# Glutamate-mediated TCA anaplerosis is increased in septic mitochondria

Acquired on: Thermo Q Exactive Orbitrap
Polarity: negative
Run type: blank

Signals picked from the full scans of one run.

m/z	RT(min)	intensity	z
212.166	31.00	1.2e7	1
150.002	31.00	1.0e7	1
795.533	31.00	3.8e6	1
671.475	31.00	3.1e6	1
421.204	31.00	2.1e6	-
679.407	31.01	1.3e7	1
183.013	31.01	3.5e6	1
808.557	31.01	2.2e6	1
84.802	31.01	2.1e6	-
337.390	31.01	1.3e6	-
341.027	31.01	1.2e6	-
225.187	31.02	1.2e7	1
741.337	31.02	9.0e6	1
303.201	31.02	1.4e6	-
346.260	31.02	1.4e6	-
461.153	31.03	4.1e6	-
82.836	31.03	2.1e6	-
468.284	31.04	8.9e6	1
401.132	31.04	8.3e6	1
554.528	31.04	4.3e6	-
400.308	31.04	3.6e6	1
437.109	31.04	2.8e6	1
82.835	31.04	1.3e6	-
441.265	31.05	9.1e6	1
236.178	31.05	3.1e6	1
411.324	31.05	2.2e6	1
439.392	31.05	1.5e6	1
306.220	31.05	1.2e6	-
677.523	31.06	1.2e6	1
428.351	31.08	1.0e7	-
368.329	31.08	4.9e6	1
787.527	31.08	1.5e6	1
821.606	31.09	1.5e6	1
404.307	31.09	1.2e6	-
541.424	31.10	1.3e6	1
337.387	31.10	1.2e6	-
339.212	31.11	5.3e6	1
429.354	31.11	2.2e6	-
555.532	31.11	2.0e6	-
382.308	31.11	1.4e6	1
819.666	31.11	1.4e6	1
885.546	31.12	3.8e6	-
330.266	31.12	2.0e6	-
776.600	31.12	1.5e6	1
485.434	31.12	1.5e6	1
339.218	31.12	1.3e6	-
554.456	31.12	1.2e6	1
355.196	31.12	1.2e6	-
309.281	31.13	9.2e6	1
653.302	31.13	4.9e6	1
443.387	31.13	3.5e6	1
784.688	31.13	3.4e6	1
360.266	31.13	2.4e6	1
339.192	31.14	5.6e6	1
403.319	31.14	3.5e6	1
393.350	31.14	2.0e6	1
353.216	31.15	1.6e7	1
311.169	31.15	1.2e7	1
417.212	31.15	9.9e6	1
329.282	31.15	4.0e6	1
297.154	31.15	3.9e6	1
471.418	31.15	3.9e6	1
181.171	31.15	3.5e6	1
326.189	31.15	3.4e6	1
702.582	31.15	3.0e6	1
225.162	31.15	2.4e6	-
269.261	31.15	2.3e6	-
886.549	31.15	2.2e6	1
339.214	31.15	2.2e6	1
406.285	31.15	1.9e6	-
337.312	31.15	1.8e6	-
340.193	31.15	1.4e6	-
314.177	31.15	1.4e6	-
710.515	31.15	1.3e6	1
341.027	31.15	1.2e6	-
741.621	31.16	7.6e6	1
399.360	31.16	2.0e6	1
694.468	31.16	1.5e6	1
371.306	31.16	1.4e6	-
716.598	31.16	1.3e6	1
323.169	31.18	6.2e6	1
284.224	31.19	7.7e6	1
316.148	31.19	7.4e6	1
584.466	31.19	4.3e6	1
336.255	31.19	2.1e6	-
312.255	31.19	1.9e6	1
256.229	31.19	1.4e6	-
465.408	31.20	6.4e6	1
220.147	31.21	1.3e7	1
286.240	31.21	2.6e6	1
150.002	31.22	6.2e6	1
407.329	31.22	3.6e6	1
526.461	31.23	1.4e7	1
487.413	31.23	2.2e6	1
227.214	31.24	3.6e6	1
482.362	31.24	3.2e6	1
422.340	31.24	2.6e6	1
196.171	31.24	1.6e6	-
458.317	31.24	1.5e6	-
361.188	31.25	3.5e6	1
301.167	31.26	9.8e6	1
484.414	31.26	1.3e6	1
349.287	31.27	3.1e6	1
346.251	31.29	4.3e6	1
263.202	31.29	1.3e6	-
225.198	31.30	3.2e6	1
393.290	31.30	1.2e6	-
295.229	31.31	1.2e7	1
417.335	31.31	8.4e6	1
469.286	31.31	5.2e6	1
397.309	31.31	2.3e6	1
254.177	31.31	1.9e6	1
275.202	31.31	1.8e6	1
371.329	31.32	3.0e6	1
283.240	31.32	2.8e6	-
431.314	31.33	1.4e6	1
374.282	31.34	5.4e6	1
434.304	31.34	1.7e6	1
447.066	31.35	2.6e6	1
158.119	31.35	1.6e6	-
225.008	31.35	1.5e6	-
488.372	31.36	2.1e6	1
471.418	31.37	2.4e6	-
507.380	31.37	1.4e6	-
416.303	31.37	1.4e6	1
415.319	31.38	4.5e6	1
341.271	31.38	4.2e6	1
796.688	31.38	2.6e6	1
513.312	31.38	2.4e6	1
344.166	31.38	1.4e6	1
463.350	31.39	1.8e6	1
462.356	31.39	1.4e6	-
313.239	31.39	1.2e6	1
240.234	31.40	2.7e6	1
440.351	31.41	8.9e6	1
248.203	31.42	1.4e7	1
287.235	31.42	1.4e6	-
344.281	31.43	5.3e6	1
461.353	31.43	6.4e6	-
471.382	31.43	2.2e6	1
557.338	31.44	1.2e6	1
487.413	31.45	6.5e6	1
851.754	31.45	6.1e6	1
463.369	31.45	3.2e6	1
500.408	31.45	1.6e6	-
511.356	31.45	1.5e6	1
433.261	31.45	1.2e6	1
568.508	31.45	1.2e6	1
484.422	31.46	2.7e6	-
757.648	31.47	3.2e6	1
409.345	31.47	1.7e6	1
212.166	31.48	1.5e7	1
353.216	31.48	8.7e6	1
272.224	31.48	5.9e6	1
311.260	31.48	5.7e6	1
723.625	31.48	1.5e6	1
168.176	31.48	1.4e6	-
483.418	31.49	9.3e6	-
446.293	31.50	7.4e6	1
299.260	31.50	6.3e6	1
393.290	31.50	1.4e6	1
283.229	31.50	1.2e6	-
349.287	31.51	3.2e6	1
391.275	31.53	5.3e6	1
442.366	31.53	5.3e6	1
357.313	31.53	3.1e6	-
266.104	31.53	2.5e6	1
496.414	31.54	1.2e7	1
251.202	31.54	1.1e7	1
485.398	31.54	1.1e7	1
400.287	31.54	8.9e6	1
343.298	31.54	2.2e6	1
551.492	31.54	1.4e6	1
726.611	31.54	1.3e6	1
209.143	31.55	1.7e6	1
369.313	31.55	1.5e6	-
353.282	31.56	3.2e6	1
413.376	31.58	7.4e6	1
500.408	31.58	2.1e6	1
371.318	31.63	3.4e6	1
825.775	31.63	1.4e6	1
469.402	31.63	2.5e6	1
587.502	31.63	1.2e6	1
855.785	31.64	1.5e7	1
212.166	31.64	1.1e7	-
877.766	31.64	9.8e6	1
509.395	31.64	5.2e6	1
837.775	31.64	2.1e6	1
759.664	31.65	1.3e7	1
783.693	31.65	1.2e7	1
266.213	31.65	6.5e6	1
751.550	31.65	5.5e6	1
766.666	31.65	2.4e6	1
873.748	31.65	2.0e6	1
344.281	31.65	1.2e6	-
773.679	31.66	4.9e6	1
785.709	31.66	4.5e6	1
297.187	31.66	1.7e6	-
584.466	31.66	1.2e6	-
213.170	31.67	1.4e6	-
922.825	31.68	5.1e6	1
797.671	31.68	2.2e6	1
417.335	31.69	5.8e6	1
472.308	31.69	3.6e6	1
382.251	31.69	1.5e6	-
530.411	31.69	1.3e6	1
554.455	31.70	1.0e7	1
485.434	31.71	1.3e7	1
494.434	31.71	3.9e6	1
471.418	31.71	3.5e6	1
313.239	31.71	3.4e6	1
300.255	31.71	2.3e6	1
225.198	31.71	1.4e6	-
325.185	31.72	1.1e7	1
299.260	31.72	1.0e7	1
339.201	31.72	9.5e6	1
311.169	31.72	9.4e6	1
352.286	31.72	7.9e6	1
381.248	31.72	7.3e6	-
283.276	31.72	6.2e6	1
343.297	31.72	4.7e6	1
285.244	31.72	4.0e6	1
269.249	31.72	3.3e6	1
275.202	31.72	3.3e6	1
172.098	31.72	3.2e6	-
227.213	31.72	2.2e6	-
432.288	31.72	1.9e6	1
369.277	31.72	1.7e6	1
129.092	31.72	1.2e6	-
344.235	31.73	4.2e6	1
423.324	31.73	3.8e6	1
321.244	31.73	1.7e6	1
379.334	31.73	1.4e6	1
287.202	31.73	1.2e6	-
297.244	31.74	1.5e7	1
338.271	31.74	5.0e6	1
698.296	31.74	3.7e6	1
638.276	31.74	1.4e6	1
453.408	31.76	9.3e6	1
356.282	31.76	2.0e6	1
568.508	31.77	2.2e6	-
311.202	31.78	2.0e6	1
841.770	31.78	1.7e6	1
769.677	31.79	8.3e6	1
407.306	31.79	2.0e6	-
391.310	31.79	1.3e6	-
823.723	31.79	1.2e6	1
745.649	31.80	8.7e6	1
371.329	31.80	7.3e6	1
785.708	31.80	5.5e6	1
737.535	31.80	3.8e6	1
495.380	31.80	2.6e6	1
413.304	31.80	2.2e6	1
413.391	31.80	1.4e6	1
827.754	31.81	7.1e6	1
849.735	31.81	2.2e6	1
859.732	31.81	1.7e6	1
769.713	31.81	1.4e6	1
811.760	31.84	1.2e6	-
241.237	31.85	1.5e7	1
111.082	31.85	8.6e6	-
286.240	31.85	8.3e6	1
459.382	31.85	1.4e6	1
382.297	31.85	1.2e6	-
198.187	31.86	1.3e6	-
223.029	31.88	1.2e7	1
239.060	31.88	9.5e6	1
224.029	31.88	1.9e6	-
240.060	31.88	1.6e6	-
443.329	31.88	1.5e6	1
122.025	31.88	1.4e6	-
586.647	31.89	1.5e7	1
210.151	31.89	1.4e7	-
87.045	31.89	1.0e7	-
283.276	31.89	9.2e6	1
226.146	31.89	8.1e6	-
365.238	31.89	7.7e6	1
297.154	31.89	7.6e6	1
610.676	31.89	7.4e6	1
343.297	31.89	6.8e6	1
509.751	31.89	6.8e6	1
600.663	31.89	6.4e6	1
115.921	31.89	6.1e6	-
103.040	31.89	6.0e6	-
127.015	31.89	4.8e6	-
386.292	31.89	4.4e6	1
368.245	31.89	4.3e6	1
578.533	31.89	4.0e6	1
585.641	31.89	3.4e6	-
269.249	31.89	3.3e6	1
251.353	31.89	3.2e6	-
165.041	31.89	3.1e6	-
811.530	31.89	3.0e6	-
652.759	31.89	2.9e6	1
508.745	31.89	2.8e6	-
773.532	31.89	2.5e6	1
336.375	31.89	2.5e6	-
538.655	31.89	2.3e6	1
89.025	31.89	2.1e6	-
314.393	31.89	2.0e6	-
145.087	31.89	2.0e6	-
149.010	31.89	2.0e6	-
700.732	31.89	1.9e6	-
299.202	31.89	1.9e6	-
421.297	31.89	1.7e6	1
609.670	31.89	1.7e6	-
313.276	31.89	1.7e6	-
638.743	31.89	1.7e6	1
282.253	31.89	1.7e6	-
130.944	31.89	1.7e6	-
181.171	31.89	1.6e6	-
500.280	31.89	1.6e6	-
323.260	31.89	1.3e6	-
95.952	31.89	1.3e6	-
819.516	31.89	1.3e6	1
100.934	31.89	1.2e6	-
303.234	31.90	1.1e7	1
279.234	31.90	7.5e6	1
455.267	31.90	5.4e6	1
722.513	31.90	5.1e6	1
442.366	31.90	4.2e6	1
413.340	31.90	3.7e6	1
786.527	31.90	2.8e6	-
280.160	31.90	2.1e6	-
747.517	31.90	1.8e6	1
271.229	31.90	1.7e6	-
865.499	31.90	1.6e6	1
599.656	31.90	1.5e6	-
436.285	31.90	1.3e6	-
819.593	31.91	1.8e6	-
251.202	31.91	1.8e6	-
650.743	31.91	1.3e6	1
658.686	31.91	1.2e6	1
480.311	31.91	1.2e6	-
283.265	31.92	1.0e7	1
281.249	31.92	8.6e6	-
305.138	31.92	3.0e6	-
311.260	31.92	2.0e6	1
369.313	31.92	1.8e6	-
449.329	31.92	1.5e6	1
764.522	31.92	1.5e6	1
464.316	31.92	1.3e6	-
810.527	31.93	6.1e6	-
769.501	31.93	1.9e6	1
842.589	31.93	1.8e6	-
610.712	31.93	1.8e6	-
214.182	31.94	2.4e6	-
485.340	31.94	1.9e6	1
339.255	31.94	1.6e6	1
304.135	31.95	1.5e7	-
543.439	31.95	2.2e6	1
403.319	31.95	2.2e6	1
253.218	31.95	1.5e6	-
841.576	31.95	1.2e6	-
521.084	31.95	1.2e6	-
482.582	31.96	2.5e6	1
469.439	31.96	2.5e6	1
816.574	31.97	5.9e6	-
347.271	31.97	4.8e6	1
487.413	31.97	1.3e6	-
439.392	31.98	1.3e7	1
573.493	31.98	1.1e7	1
294.136	31.98	7.1e6	1
300.263	31.98	5.4e6	1
583.507	31.98	5.3e6	1
673.563	31.98	3.8e6	1
449.045	31.98	2.7e6	-
409.345	31.98	2.4e6	1
571.507	31.98	2.3e6	1
456.313	31.98	1.4e6	-
641.585	31.98	1.3e6	1
527.445	31.98	1.3e6	1
327.255	31.99	5.9e6	1
313.239	31.99	2.5e6	1
551.364	32.00	6.8e6	1
625.590	32.00	5.0e6	1
611.574	32.00	3.9e6	1
535.450	32.00	1.9e6	1
623.574	32.00	1.8e6	1
650.548	32.00	1.5e6	1
228.200	32.00	1.3e6	-
583.543	32.01	1.4e7	1
357.313	32.01	3.2e6	1
391.311	32.01	2.7e6	-
355.229	32.01	2.2e6	1
477.394	32.01	2.0e6	1
355.286	32.01	1.9e6	-
568.507	32.01	1.8e6	1
349.250	32.01	1.8e6	-
631.517	32.01	1.6e6	1
226.208	32.01	1.5e6	-
309.206	32.02	5.3e6	-
287.224	32.02	1.2e6	-
637.590	32.03	9.9e6	1
318.245	32.03	5.0e6	1
984.756	32.03	1.2e6	1
489.303	32.04	1.3e6	-
469.403	32.05	1.2e7	1
445.358	32.05	1.9e6	1
685.646	32.05	1.5e6	1
